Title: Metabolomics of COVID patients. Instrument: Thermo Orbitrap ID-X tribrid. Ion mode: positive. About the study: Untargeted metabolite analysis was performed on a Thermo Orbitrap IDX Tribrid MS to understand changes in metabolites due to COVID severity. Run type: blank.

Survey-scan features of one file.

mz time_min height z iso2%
90.949 14.33 5.1e5 - -
285.065 14.33 1.7e5 - -
203.023 14.33 1.7e5 - -
106.944 14.34 5.2e5 - -
229.038 14.34 2.7e5 - -
282.905 14.34 2.4e5 - -
261.065 14.34 1.5e5 - -
116.948 14.34 3.1e6 - -
122.975 14.34 1.6e6 - -
130.906 14.34 2.3e5 - -
383.331 14.34 1.9e5 - -
199.028 14.34 1.8e5 - -
102.970 14.35 2.1e6 - -
108.959 14.35 1.3e6 - -
89.961 14.35 1.1e6 - -
88.991 14.35 1.0e6 - -
188.918 14.35 3.4e5 - -
92.950 14.35 2.8e5 - -
243.054 14.35 2.5e5 - -
71.952 14.35 2.0e5 - -
131.002 14.35 1.9e5 - -
153.005 14.35 1.6e5 - -
132.077 14.35 1.6e5 - -
149.972 14.36 1.7e5 - -
370.355 14.36 1.5e5 - -
305.245 14.36 1.5e5 - -
109.967 14.36 1.4e5 - -
217.039 14.36 1.4e5 - -
90.949 14.36 5.9e5 - -
229.893 14.36 3.6e5 - -
245.033 14.36 3.1e5 - -
139.007 14.36 1.9e5 - -
261.919 14.36 1.8e5 - -
217.075 14.36 1.7e5 - -
315.112 14.36 1.4e5 - -
106.964 14.37 3.3e6 - -
122.975 14.37 2.1e6 - -
246.944 14.37 1.2e6 - -
203.059 14.37 6.9e5 - -
86.964 14.37 5.8e5 - -
170.978 14.37 3.0e5 - -
135.962 14.37 2.4e5 - -
299.081 14.37 2.4e5 - -
87.956 14.37 2.3e5 - -
103.978 14.37 1.7e5 - -
227.059 14.37 1.4e5 - -
104.964 14.38 1.0e6 - -
162.991 14.38 6.4e5 - -
363.112 14.38 3.6e5 - -
273.065 14.38 1.8e5 - -
99.969 14.38 1.8e5 - -
233.070 14.38 1.4e5 - -
118.982 14.38 5.2e5 - -
91.957 14.38 4.8e5 - -
235.049 14.38 4.0e5 - -
219.054 14.38 2.2e5 - -
137.954 14.38 2.2e5 - -
174.992 14.38 2.0e5 - -
183.102 14.38 1.9e5 - -
157.017 14.38 1.9e5 - -
301.096 14.38 1.6e5 - -
235.094 14.38 1.5e5 - -
341.200 14.38 1.5e5 - -
152.969 14.39 1.5e6 - -
86.956 14.39 8.9e5 - -
138.952 14.39 7.0e5 - -
164.929 14.39 4.8e5 - -
188.918 14.39 4.0e5 - -
344.876 14.39 3.9e5 - -
145.954 14.39 2.5e5 - -
74.974 14.39 2.4e5 - -
118.964 14.40 2.5e6 - -
88.991 14.40 1.0e6 - -
232.891 14.40 6.0e5 - -
76.953 14.40 3.7e5 - -
189.044 14.40 3.0e5 - -
107.972 14.40 3.0e5 - -
189.007 14.40 2.4e5 - -
265.940 14.40 1.8e5 - -
163.112 14.40 1.5e5 - -
88.969 14.40 2.7e6 - -
154.965 14.40 6.2e5 - -
87.972 14.40 1.9e5 - -
134.997 14.41 3.3e6 - -
131.962 14.41 1.8e6 - -
162.991 14.41 5.7e5 - -
301.060 14.41 1.5e5 - -
163.988 14.41 1.4e5 - -
88.953 14.42 2.8e6 - -
230.890 14.42 2.8e6 - -
150.969 14.42 6.9e5 - -
118.990 14.42 6.0e5 - -
247.929 14.42 4.8e5 - -
177.007 14.42 4.3e5 - -
125.986 14.42 3.1e5 - -
264.917 14.42 2.9e5 - -
183.102 14.42 2.1e5 - -
247.085 14.42 2.0e5 - -
329.091 14.42 1.8e5 - -
118.944 14.42 1.3e6 - -
